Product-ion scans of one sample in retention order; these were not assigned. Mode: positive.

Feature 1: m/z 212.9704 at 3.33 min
m/z	96.999	107.088	124.944	124.979	125.991	132.884	132.936	134.940	138.960	142.979	143.075	151.912	155.936	156.975	161.958	164.969	173.998	175.928	177.924	181.044	194.160	194.959
I(rel)	43.2	27.2	40.8	44.8	27.2	31.2	22.4	28.0	27.2	48.0	32.8	41.6	39.2	100.0	24.0	40.0	39.2	22.4	35.2	24.8	32.0	34.4

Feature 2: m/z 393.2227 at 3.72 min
m/z	130.054	130.092	136.073	137.134	149.020	153.049	194.853	209.108	255.108	262.843	265.003	275.892	277.040	294.149	327.075	329.766	340.908	350.175	354.876	357.002	375.100	391.204
I(rel)	58.2	52.8	83.6	58.2	74.6	83.6	60.0	67.3	54.5	81.8	83.6	100.0	69.1	83.6	65.5	63.6	49.1	43.7	61.9	72.7	61.9	80.0

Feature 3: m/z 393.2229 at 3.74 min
m/z	95.058	134.938	136.071	149.019	150.026	177.007	202.071	210.977	213.125	223.089	238.040	256.869	283.026	296.283	306.842	310.973	321.842	322.199	330.410	349.004	365.217	390.265
I(rel)	61.9	77.8	76.2	95.3	66.7	60.3	79.4	65.1	81.0	68.3	66.7	84.2	100.0	69.9	79.4	61.9	69.9	76.2	76.2	65.1	60.3	60.3

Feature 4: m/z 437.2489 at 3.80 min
m/z	136.073	190.038	194.995	246.919	248.018	250.145	266.064	268.093	281.154	283.341	316.834	319.098	321.010	324.027	334.016	342.656	343.238	370.764	385.201	387.368	408.871	424.988
I(rel)	62.7	59.3	47.4	100.0	81.4	74.6	76.2	76.2	52.5	62.7	69.5	45.8	62.7	57.6	86.4	71.2	62.7	49.1	64.4	49.1	61.0	49.1

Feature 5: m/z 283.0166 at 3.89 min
m/z	117.060	145.049	169.048	172.923	173.044	186.000	187.057	197.964	199.001	199.921	205.124	211.058	212.144	214.962	221.934	221.957	223.971	224.968	225.967	243.970	259.126	265.980
I(rel)	47.5	34.5	23.2	27.7	24.3	29.9	32.2	26.0	23.7	25.4	27.1	23.7	26.0	29.4	24.9	31.6	100.0	23.2	37.8	26.0	24.9	41.8

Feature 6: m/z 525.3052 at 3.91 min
m/z	139.036	154.012	158.054	197.167	201.121	213.107	228.075	282.056	294.887	332.814	369.850	378.985	384.031	404.316	405.923	409.862	415.129	416.806	438.078	467.875	496.197	516.697
I(rel)	89.4	78.7	78.7	63.8	91.5	70.2	70.2	57.4	78.7	93.6	61.7	57.4	70.2	100.0	87.2	66.0	53.2	63.8	78.7	68.1	70.2	80.8

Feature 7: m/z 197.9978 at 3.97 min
m/z	69.062	102.944	110.006	111.948	113.942	114.971	115.005	115.935	116.973	120.951	124.040	136.976	138.956	139.950	140.957	142.964	154.989	156.961	158.004	158.975	167.110	174.975
I(rel)	38.5	20.5	28.9	17.9	21.8	30.8	28.9	22.4	23.7	26.3	34.6	24.4	24.4	26.3	38.5	17.9	23.7	100.0	26.3	26.9	17.9	73.1

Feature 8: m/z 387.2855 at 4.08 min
m/z	165.944	167.079	178.124	205.130	206.136	214.915	231.054	234.903	242.907	242.929	254.184	282.878	291.897	299.905	300.902	310.215	313.361	317.231	335.217	337.188	368.881	385.291
I(rel)	17.4	21.6	66.7	100.0	22.1	12.7	16.0	18.3	21.1	26.3	21.6	19.3	17.4	18.3	13.1	10.3	10.3	16.9	9.4	9.9	18.3	16.9

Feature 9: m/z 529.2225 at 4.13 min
m/z	134.063	136.078	234.110	248.103	265.136	266.132	277.126	290.148	291.122	306.099	321.118	322.124	338.147	350.820	404.852	412.169	428.198	450.866	460.028	484.193	485.193	501.212
I(rel)	35.4	31.5	26.0	31.5	27.6	29.1	34.6	33.9	25.2	29.9	89.7	100.0	26.0	37.8	37.0	30.7	28.3	34.6	32.3	52.0	26.0	26.8

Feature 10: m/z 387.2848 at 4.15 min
m/z	115.045	136.924	178.119	179.121	196.125	202.209	205.131	205.212	206.132	215.894	223.142	307.211	327.897	337.887	355.402
I(rel)	3.1	3.1	39.2	5.6	3.1	3.4	100.0	3.3	20.2	3.1	5.0	3.1	3.1	4.4	4.2

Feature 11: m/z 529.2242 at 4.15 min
m/z	136.076	159.069	238.941	248.106	277.132	321.122	322.125	322.184	323.127	326.982	338.149	339.151	395.163	408.875	438.174	439.172	480.102	484.191	485.187	494.327	496.156	501.219
I(rel)	16.9	7.0	6.1	6.7	5.8	100.0	8.9	6.1	8.0	6.4	20.5	17.2	6.7	6.1	7.6	6.1	6.1	18.3	21.0	7.5	7.7	5.9

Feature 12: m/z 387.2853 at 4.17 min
m/z	178.120	205.131	206.134
I(rel)	22.7	100.0	11.3

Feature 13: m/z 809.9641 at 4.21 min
m/z	112.080	135.056	174.971	205.129	328.232	425.270	425.316	426.277	427.280	441.291	507.220	522.329	523.329	524.317	539.758	578.767	600.744	632.326	720.821	729.708	752.055	792.214
I(rel)	37.7	18.3	26.9	20.0	25.7	17.7	21.1	20.6	18.3	17.7	29.2	100.0	48.0	17.1	30.9	30.9	18.9	25.1	18.9	22.3	18.3	18.3

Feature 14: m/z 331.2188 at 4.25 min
m/z	62.011	105.891	118.008	121.065	124.009	130.061	139.005	150.890	164.918	175.092	185.110	209.047	219.096	222.907	229.089	255.086	256.933	264.058	270.141	297.878	329.200
I(rel)	70.8	12.5	93.8	100.0	58.4	68.8	50.0	91.7	89.6	93.8	64.6	77.1	37.5	72.9	37.5	91.7	50.0	81.2	62.5	97.9	97.9

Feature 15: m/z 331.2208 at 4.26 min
m/z	156.103	158.903	164.119	171.070	203.136	208.956	209.048	220.894	222.890	222.949	224.891	229.080	239.942	245.982	250.917	268.942	269.915	285.187	288.882	306.218	311.107	329.187
I(rel)	44.2	29.8	34.6	36.5	32.7	29.8	36.5	30.8	50.0	35.6	32.7	34.6	48.1	36.5	30.8	46.2	49.0	43.3	48.1	31.7	31.7	100.0

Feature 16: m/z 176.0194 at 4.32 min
m/z	94.901	108.975	115.056	116.933	116.977	116.996	122.947	130.122	134.075	134.093	134.941	136.987	138.928	138.951	140.957	146.970	156.958	158.958	158.976
I(rel)	28.8	40.6	34.2	40.6	38.7	43.2	24.3	26.1	27.0	44.1	32.4	70.3	32.4	100.0	28.8	40.6	63.1	43.2	47.8

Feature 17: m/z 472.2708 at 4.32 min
m/z	119.083	177.105	242.982	282.965	293.095	331.812	339.124	359.813	362.302	363.177	393.874	410.837	416.878	420.854	421.422	423.803	430.838	435.224	459.175	464.368	470.219	470.258
I(rel)	61.7	56.7	63.3	80.0	58.3	51.7	71.7	66.7	85.0	71.7	53.3	63.3	61.7	100.0	88.3	53.3	55.0	65.0	68.3	63.3	61.7	70.0

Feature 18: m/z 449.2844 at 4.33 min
m/z	70.902	135.054	151.008	166.085	198.227	213.165	215.047	233.143	235.086	239.073	250.995	283.853	295.954	314.878	319.251	328.824	345.232	354.873	390.198	391.150	413.298	447.252
I(rel)	100.0	64.9	77.2	59.6	56.1	61.4	63.1	50.9	72.0	98.2	54.4	73.7	66.7	82.5	52.6	80.7	50.9	61.4	61.4	73.7	57.9	52.6

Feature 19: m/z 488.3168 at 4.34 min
m/z	177.126	209.024	214.871	293.054	309.872	315.068	316.872	332.873	334.933	346.168	357.924	381.044	381.347	383.893	386.910	394.823	413.236	413.823	428.849	446.865	469.183	470.286
I(rel)	55.8	54.1	82.0	65.6	83.6	55.8	50.8	83.6	100.0	63.9	59.0	75.4	96.7	65.6	52.5	52.5	62.3	55.8	50.8	62.3	59.0	50.8

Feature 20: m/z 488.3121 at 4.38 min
m/z	164.918	177.118	178.131	209.079	229.038	268.870	322.935	327.220	337.028	342.833	350.884	365.095	372.180	380.256	384.787	394.910	401.491	407.315	410.841	414.269	446.844	447.871
I(rel)	56.4	56.4	100.0	53.2	74.2	51.6	56.4	72.6	83.9	71.0	64.5	54.9	51.6	74.2	62.9	62.9	56.4	56.4	58.1	61.3	56.4	62.9

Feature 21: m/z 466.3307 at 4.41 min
m/z	101.059	129.073	159.144	162.136	163.148	198.116	205.977	209.130	213.163	227.135	237.157	253.195	264.955	269.193	298.057	320.240	337.254	338.260	380.928	412.280	413.294	414.287
I(rel)	40.3	41.1	34.7	37.1	43.6	37.9	37.1	98.4	68.6	38.7	34.7	37.9	41.1	40.3	39.5	45.2	100.0	56.4	36.3	60.5	38.7	43.6

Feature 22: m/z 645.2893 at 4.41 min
m/z	173.075	209.088	224.071	255.140	295.113	362.779	398.859	413.889	414.804	438.819	484.206	487.035	490.806	494.796	511.178	530.362	531.155	555.445	570.081	581.006	581.270	582.272
I(rel)	21.3	19.7	29.8	17.6	17.6	20.2	20.7	17.0	17.6	28.2	18.6	17.6	21.8	20.2	17.0	18.1	21.8	20.2	19.7	27.7	100.0	39.9

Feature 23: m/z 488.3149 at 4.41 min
m/z	147.069	165.099	182.090	220.070	255.783	305.157	311.967	320.091	331.823	350.902	356.840	369.378	372.076	376.068	376.817	393.811	414.269	438.140	442.999	461.926	470.284	471.277
I(rel)	46.4	53.6	62.3	62.3	100.0	56.5	52.2	76.8	94.3	46.4	50.7	47.9	60.9	72.5	50.7	47.9	52.2	47.9	81.2	55.1	49.3	52.2

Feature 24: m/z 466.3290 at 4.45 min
m/z	163.116	169.015	179.084	198.113	200.148	209.130	235.148	241.195	243.173	257.192	280.111	290.173	295.219	309.302	319.244	330.396	332.883	337.254	338.254	412.284	413.291	464.231
I(rel)	26.5	22.8	26.0	25.1	37.2	35.8	21.4	31.2	30.7	26.5	22.3	22.3	25.6	24.6	64.6	26.0	22.3	79.5	26.5	100.0	33.0	26.0

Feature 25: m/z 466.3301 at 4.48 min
m/z	123.119	137.097	149.129	159.119	175.113	183.123	213.165	214.166	226.167	237.166	240.198	263.725	295.243	301.932	316.858	331.805	337.252	338.248	358.237	412.287	413.286	451.262
I(rel)	40.8	49.2	40.8	41.7	69.2	41.7	70.8	40.8	40.0	57.5	45.8	48.3	46.7	42.5	47.5	41.7	100.0	66.7	50.0	55.0	41.7	49.2

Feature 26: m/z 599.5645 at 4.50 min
m/z	133.086	135.003	225.132	277.103	332.000	374.310	386.941	390.839	407.178	414.824	415.956	446.861	447.151	460.417	461.404	468.791	485.020	487.408	489.409	504.266	525.788	539.314
I(rel)	46.0	80.9	60.3	65.1	84.1	52.4	65.1	76.2	50.8	47.6	100.0	61.9	71.4	85.7	49.2	55.5	54.0	74.6	61.9	74.6	60.3	61.9

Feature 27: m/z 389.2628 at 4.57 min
m/z	96.091	124.117	133.953	149.022	178.934	185.110	236.128	236.902	259.145	273.718	285.865	286.886	286.940	298.837	305.069	310.882	312.853	312.889	317.883	333.852	367.159	379.294
I(rel)	50.0	44.3	42.1	100.0	52.3	39.8	51.2	52.3	42.1	54.6	48.9	38.6	45.5	38.6	43.2	52.3	44.3	54.6	53.4	38.6	59.1	58.0

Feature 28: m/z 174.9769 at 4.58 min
m/z	87.905	96.995	103.053	106.992	116.974	120.143	122.945	124.117	134.948	138.946	139.026	141.056	148.948	152.953	156.965	168.963	174.974
I(rel)	26.0	27.7	27.7	21.9	33.6	40.3	37.8	9.2	41.2	36.1	43.7	38.6	35.3	21.0	31.9	26.0	100.0

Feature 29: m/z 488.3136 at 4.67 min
m/z	122.978	195.134	312.945	323.214	332.860	348.085	350.868	366.854	368.885	392.820	406.251	407.242	413.263	414.261	422.124	428.874	432.087	441.186	470.284	471.271	471.320	472.273
I(rel)	66.7	54.0	54.0	55.6	57.2	52.4	71.4	69.8	71.4	42.9	58.7	49.2	58.7	49.2	77.8	49.2	69.8	63.5	100.0	66.7	57.2	55.6

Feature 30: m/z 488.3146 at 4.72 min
m/z	145.099	163.022	263.130	265.146	326.874	341.349	344.851	345.225	350.872	386.832	389.047	402.928	410.865	414.261	415.258	417.122	431.223	436.234	438.748	446.852	470.284	471.281
I(rel)	64.5	91.1	80.0	68.9	64.5	82.2	73.3	62.2	84.4	64.5	93.3	100.0	75.6	82.2	77.8	86.6	84.4	66.7	77.8	77.8	88.9	73.3

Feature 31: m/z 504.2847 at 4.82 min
m/z	111.042	160.041	164.915	175.076	182.089	233.064	304.142	306.141	313.899	328.228	335.162	350.127	356.163	377.122	410.881	411.143	419.234	432.848	466.836	468.459	472.854	487.873
I(rel)	56.2	54.7	76.5	45.3	60.9	53.1	43.7	100.0	56.2	54.7	43.7	71.9	79.7	82.8	81.3	54.7	78.1	50.0	46.9	60.9	64.1	65.6

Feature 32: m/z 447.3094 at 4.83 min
m/z	101.066	109.104	120.984	124.124	191.101	192.944	198.109	210.844	226.858	227.966	229.155	245.012	283.977	291.118	306.855	321.834	324.847	337.261	338.827	373.136	414.848	445.750
I(rel)	57.4	57.4	50.8	80.3	86.9	54.1	55.7	55.7	73.8	67.2	70.5	57.4	100.0	73.8	86.9	65.6	64.0	60.7	91.8	70.5	62.3	77.1

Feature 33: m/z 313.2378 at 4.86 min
m/z	109.067	133.102	133.980	134.996	151.113	174.966	180.100	184.107	184.128	185.119	198.118	212.145	219.951	225.964	229.134	235.126	242.917	252.910	254.200	268.208	286.904	293.143
I(rel)	69.2	62.8	52.6	66.7	60.3	73.1	56.4	85.9	64.1	78.2	66.7	60.3	52.6	55.1	53.8	60.3	60.3	65.4	55.1	100.0	56.4	66.7

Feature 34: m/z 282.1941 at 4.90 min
m/z	138.091	156.979	169.095	175.073	184.112	184.137	184.956	185.114	187.114	201.008	203.107	211.139	212.137	216.948	226.119	229.161	234.089	235.226	239.165	241.914	251.898	262.917
I(rel)	16.5	20.2	15.7	13.5	100.0	21.4	15.0	31.5	14.6	11.2	18.7	15.4	21.0	13.9	10.9	16.5	18.3	16.5	13.9	16.9	19.8	16.9

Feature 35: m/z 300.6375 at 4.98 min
m/z	105.063	120.989	140.138	169.051	183.163	185.115	209.952	212.117	225.019	233.937	234.970	235.119	238.925	244.131	251.911	252.091	253.141	255.201	257.188	259.944	270.919	272.974
I(rel)	69.7	63.6	65.1	71.2	80.3	65.1	63.6	80.3	69.7	80.3	66.7	78.8	84.9	100.0	71.2	80.3	72.7	75.8	81.8	75.8	68.2	78.8

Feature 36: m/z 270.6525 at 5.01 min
m/z	107.087	110.068	135.114	142.020	156.974	162.943	185.110	190.085	194.093	197.085	198.081	206.116	208.007	215.116	216.098	220.116	224.017	226.119	235.124	244.133	246.138	269.150
I(rel)	75.0	87.5	83.9	89.3	78.6	80.4	75.0	83.9	100.0	78.6	87.5	69.6	73.2	82.1	73.2	75.0	71.4	76.8	96.4	91.1	87.5	71.4

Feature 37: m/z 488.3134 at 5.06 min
m/z	110.071	152.120	193.207	293.058	294.275	295.205	337.259	365.061	369.841	382.853	402.333	404.800	407.443	410.846	413.258	414.271	419.417	428.845	443.815	470.286	482.529	486.255
I(rel)	29.6	32.9	31.6	29.6	30.9	28.3	30.3	28.9	29.6	30.9	28.9	30.9	32.2	36.2	95.4	87.5	34.9	36.8	28.9	100.0	28.3	37.5

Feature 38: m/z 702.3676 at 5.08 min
m/z	105.848	109.102	119.084	251.232	261.039	262.254	263.252	279.927	394.024	406.824	488.296	506.365	510.287	524.224	531.371	534.790	538.261	550.745	556.449	577.389	656.185	685.401
I(rel)	21.6	31.1	21.6	25.3	21.1	100.0	30.0	16.8	21.1	23.7	17.4	16.8	34.7	18.4	17.4	17.4	17.4	19.5	19.5	22.6	17.4	21.1

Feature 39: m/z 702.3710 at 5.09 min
m/z	96.081	109.098	117.093	131.098	166.090	252.239	261.029	262.250	263.252	266.174	279.248	280.266	321.199	324.195	361.226	472.314	488.304	522.261	603.303	626.040	678.203	698.341
I(rel)	25.1	23.5	30.0	21.4	26.7	28.9	21.4	100.0	24.6	30.0	18.7	22.5	18.2	19.8	18.7	25.1	21.4	19.3	36.4	18.2	23.5	20.8

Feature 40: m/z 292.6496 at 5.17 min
m/z	105.069	159.084	160.132	174.923	183.066	191.101	203.922	220.111	222.135	223.155	224.902	236.115	244.127	252.195	253.132	255.935	256.158	259.116	259.950	271.139	278.058
I(rel)	84.8	69.5	72.9	88.1	81.3	93.2	88.1	81.3	74.6	100.0	74.6	93.2	88.1	83.1	78.0	84.8	74.6	74.6	72.9	78.0	79.6

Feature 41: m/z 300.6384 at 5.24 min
m/z	96.116	153.094	165.988	170.921	183.103	184.036	185.118	187.081	194.906	212.146	213.133	226.834	237.110	244.128	253.136	256.196	257.098	258.274	258.924	262.256	267.940	280.256
I(rel)	86.2	79.3	84.5	79.3	77.6	72.4	72.4	81.1	69.0	77.6	79.3	91.4	87.9	100.0	96.5	75.9	79.3	79.3	82.7	81.1	96.5	69.0

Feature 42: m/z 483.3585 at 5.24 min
m/z	129.077	147.115	213.165	223.136	223.159	229.170	258.108	279.111	316.033	319.245	337.251	338.249	385.955	388.355	388.838	407.205	412.280	413.283	414.305	428.861	430.288	431.292
I(rel)	17.6	21.5	30.1	17.6	25.4	20.7	20.3	22.7	29.3	34.4	55.5	31.6	18.4	19.1	19.5	17.6	100.0	17.6	19.9	19.5	24.6	21.9

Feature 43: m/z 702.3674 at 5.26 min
m/z	94.063	108.075	109.100	219.205	233.225	236.239	243.025	245.222	261.035	262.053	262.252	263.254	264.232	280.262	282.279	302.063	438.198	439.011	448.183	517.805	526.258	578.069
I(rel)	11.2	12.9	13.6	14.3	15.3	13.6	12.6	13.3	11.9	17.0	100.0	39.1	15.0	44.6	17.0	11.2	12.2	15.0	11.6	15.0	11.6	15.3

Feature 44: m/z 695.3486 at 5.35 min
m/z	189.082	337.272	356.182	373.186	417.378	425.418	437.790	438.185	449.988	455.018	488.771	491.556	514.720	533.279	534.035	534.262	535.218	545.261	559.100	590.834	626.832	660.904
I(rel)	46.5	77.5	56.3	62.0	49.3	46.5	46.5	55.0	67.6	49.3	69.0	52.1	55.0	100.0	49.3	55.0	52.1	52.1	53.5	53.5	52.1	57.7

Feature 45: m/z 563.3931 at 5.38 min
m/z	97.061	104.110	114.006	280.190	282.988	283.028	306.862	331.376	376.879	382.198	388.332	390.374	403.351	404.964	414.974	428.828	441.449	446.944	448.907	507.888	542.355	560.367
I(rel)	73.8	72.1	100.0	67.2	65.6	70.5	77.1	80.3	68.8	62.3	60.7	96.8	59.0	55.7	57.4	57.4	82.0	65.6	82.0	91.8	63.9	57.4

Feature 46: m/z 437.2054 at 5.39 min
m/z	160.034	181.094	189.024	207.146	211.014	223.100	230.156	235.171	250.179	252.185	257.926	269.179	270.137	299.980	303.112	316.847	328.939	351.043	375.177	402.245	408.053	424.315
I(rel)	65.5	100.0	77.6	65.5	67.2	72.4	75.9	77.6	79.3	81.0	72.4	72.4	86.2	69.0	94.8	67.2	82.8	86.2	86.2	62.1	86.2	89.7

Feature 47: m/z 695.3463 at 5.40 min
m/z	191.019	201.073	205.118	218.196	259.206	266.999	275.126	286.064	293.088	353.266	357.216	399.090	408.999	415.250	438.206	453.198	490.806	533.286	547.466	564.752	570.804	693.114
I(rel)	61.9	61.9	71.4	52.4	68.2	55.6	82.5	65.1	49.2	46.0	66.6	100.0	57.1	80.9	47.6	54.0	58.7	46.0	50.8	54.0	69.8	49.2

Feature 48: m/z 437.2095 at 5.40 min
m/z	126.032	139.995	149.094	192.140	212.921	258.915	296.944	308.157	309.150	311.131	315.917	329.141	339.157	341.926	344.969	348.345	356.152	360.868	361.930	365.825	374.014	405.200
I(rel)	69.0	63.4	57.8	57.8	59.1	67.6	60.6	59.1	74.7	77.5	91.6	64.8	100.0	67.6	67.6	71.8	64.8	57.8	62.0	59.1	62.0	60.6

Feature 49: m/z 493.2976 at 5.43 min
m/z	91.059	152.074	157.079	165.056	180.174	183.068	192.118	196.954	199.040	205.081	238.052	250.179	262.253	266.184	280.265	285.943	301.009	307.145	332.218	386.863	396.355	491.290
I(rel)	28.8	32.0	36.0	29.6	41.6	36.8	32.8	39.2	33.6	42.4	28.8	35.2	28.8	28.8	33.6	28.8	44.0	29.6	36.0	34.4	30.4	100.0

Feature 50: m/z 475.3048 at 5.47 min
m/z	112.120	180.145	225.022	232.099	238.040	250.178	264.262	273.069	291.159	298.101	329.188	334.900	349.278	353.124	353.906	359.205	361.207	365.230	387.211	405.188	411.365	429.278
I(rel)	21.9	21.0	24.9	24.4	23.4	100.0	20.0	20.5	22.4	21.5	22.4	19.5	29.3	26.3	20.0	21.0	20.0	21.9	21.9	27.3	21.9	48.3

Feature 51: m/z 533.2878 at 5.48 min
m/z	115.071	125.019	163.851	173.127	190.813	224.917	252.176	264.967	307.165	317.854	340.871	377.876	398.712	400.777	405.404	419.853	433.013	442.855	446.969	459.000	467.060	467.189
I(rel)	63.3	61.6	100.0	71.7	68.3	73.3	68.3	81.6	65.0	81.6	88.3	65.0	68.3	65.0	89.9	71.7	81.6	65.0	66.7	73.3	96.6	78.3

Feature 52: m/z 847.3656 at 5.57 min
m/z	119.089	245.233	262.249	280.271	344.970	407.022	445.083	488.125	507.036	525.042	550.079	551.074	558.413	566.044	568.081	570.519	619.242	620.560	685.282	703.058	787.293	829.327
I(rel)	22.7	17.8	21.1	19.0	17.4	24.8	19.4	21.5	83.1	19.8	62.4	26.0	18.6	17.4	100.0	17.8	19.4	19.8	17.8	17.8	21.9	17.4

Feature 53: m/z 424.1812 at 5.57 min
m/z	145.058	149.060	176.018	181.052	185.040	200.935	262.249	262.282	263.256	267.191	280.260	281.267	283.140	296.143	307.229	317.064	322.174	322.992	348.829	354.974	362.983	363.004
I(rel)	35.0	40.8	46.7	34.2	36.7	36.7	100.0	35.0	36.7	36.7	42.5	63.3	39.2	45.8	40.8	35.8	37.5	36.7	48.3	45.0	52.5	83.3

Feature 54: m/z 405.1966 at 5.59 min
m/z	84.107	94.073	126.032	183.095	236.094	252.059	262.255	263.253	270.072	290.230	306.146	324.984	326.171	332.027	338.846	349.975	350.041	351.050	356.138	368.052	374.884	392.048
I(rel)	12.2	9.7	17.8	9.9	10.1	15.7	58.0	14.1	21.5	11.2	24.0	11.2	11.4	26.1	10.1	10.1	100.0	10.4	11.6	13.0	9.9	14.9

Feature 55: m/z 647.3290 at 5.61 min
m/z	119.102	156.960	231.096	233.186	245.227	262.253	280.256	286.269	288.082	325.249	332.029	338.882	345.265	350.040	351.046	368.051	370.062	371.055	412.108	466.428	522.275	570.290
I(rel)	12.4	12.9	12.1	12.9	12.6	27.6	12.9	16.2	16.2	15.9	20.0	15.0	15.3	35.9	13.2	100.0	11.5	13.8	13.8	14.1	13.5	12.1

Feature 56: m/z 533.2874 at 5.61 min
m/z	110.069	152.998	183.058	186.989	195.098	209.061	212.962	321.252	323.203	333.158	334.915	345.876	347.161	366.865	370.841	377.002	389.250	414.180	431.156	462.007	511.186	531.340
I(rel)	71.7	100.0	81.1	69.8	83.1	69.8	79.2	83.1	77.4	77.4	67.9	73.6	86.8	71.7	77.4	69.8	77.4	67.9	81.1	77.4	75.5	88.7

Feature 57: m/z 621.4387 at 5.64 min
m/z	133.076	135.058	206.151	262.251	324.098	326.187	343.227	367.128	378.863	379.390	379.930	384.837	393.132	403.315	414.949	435.245	456.998	493.008	502.203	505.098	565.211	586.381
I(rel)	71.4	80.3	91.0	83.9	96.4	100.0	64.3	78.6	73.2	76.8	66.1	75.0	64.3	71.4	80.3	67.9	89.3	71.4	71.4	76.8	80.3	71.4

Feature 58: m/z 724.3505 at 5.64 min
m/z	137.106	147.112	247.911	251.232	264.255	283.014	301.109	307.228	320.265	369.229	427.060	428.066	429.065	445.074	446.077	447.082	456.317	488.542	544.220	578.370	706.324	707.331
I(rel)	6.9	5.4	5.7	5.3	6.0	9.4	7.7	6.8	5.5	6.8	48.9	12.2	8.2	100.0	33.4	10.6	6.0	5.8	5.7	5.8	10.1	5.8

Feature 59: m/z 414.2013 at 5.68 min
m/z	119.085	120.088	134.077	135.057	219.046	229.134	261.133	264.268	265.274	275.116	277.133	278.151	283.287	322.989	333.027	333.153	338.842	350.045	366.038	366.092	368.908	384.054
I(rel)	16.0	16.6	13.8	13.8	13.8	20.0	15.4	100.0	30.8	14.5	15.1	19.1	23.1	80.3	22.8	24.3	14.1	27.4	19.1	16.9	14.5	31.4

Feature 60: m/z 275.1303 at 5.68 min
m/z	105.067	115.022	126.126	130.998	131.084	135.095	137.056	142.087	144.984	150.058	152.985	157.077	161.068	167.023	189.082	210.957	212.091	216.940	226.008	234.949	252.957	273.169
I(rel)	70.1	35.4	35.4	100.0	51.2	36.2	76.4	42.5	40.2	41.7	35.4	38.6	37.8	37.0	41.7	36.2	40.9	71.6	33.9	33.9	35.4	59.0

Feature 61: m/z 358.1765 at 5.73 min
m/z	109.031	130.999	135.116	140.955	147.032	156.034	191.020	194.098	197.041	205.049	219.050	227.021	228.057	262.269	268.131	275.121	277.138	280.847	293.057	311.064	356.152	356.653
I(rel)	30.4	30.4	51.5	29.8	36.8	63.1	46.8	53.8	34.5	29.8	98.2	37.4	93.0	29.8	31.6	100.0	66.1	31.0	41.5	58.5	52.6	34.5

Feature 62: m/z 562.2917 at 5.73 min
m/z	189.120	191.099	196.951	203.045	256.974	263.098	280.258	283.020	284.025	294.142	302.245	308.045	321.103	357.404	369.164	426.947	433.511	437.319	457.079	522.334	545.303	560.032
I(rel)	7.3	7.3	7.3	8.8	8.1	7.7	8.5	100.0	9.0	7.5	11.9	9.6	7.5	7.7	8.3	7.7	9.0	9.8	7.5	10.4	8.7	10.2

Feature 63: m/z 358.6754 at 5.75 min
m/z	116.014	134.943	142.997	149.023	156.035	158.995	190.076	191.023	193.002	194.101	219.016	220.045	225.060	228.060	230.056	233.035	233.121	260.907	275.121	277.137	293.048	317.165
I(rel)	20.2	20.6	20.6	20.6	100.0	36.3	19.8	19.5	20.6	21.4	25.2	21.0	21.8	55.7	19.5	27.1	19.8	19.8	30.2	52.3	56.9	25.2

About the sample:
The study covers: Acropora, Porites
Mass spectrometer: maXis
Study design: Coral holobionts on remote reef islands were sampled along transects across the interface with competing algae or other corals. Samples A to E run from coral, through the interaction zone, into the competitor. The study tests how self versus non-self interactions change the coral metabolome.
Material: coral or algae tissue disc
Extract: 70% methanol
Transect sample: B
Method: maXis qTOF positive mode
Setting: Vostok island
Dataset: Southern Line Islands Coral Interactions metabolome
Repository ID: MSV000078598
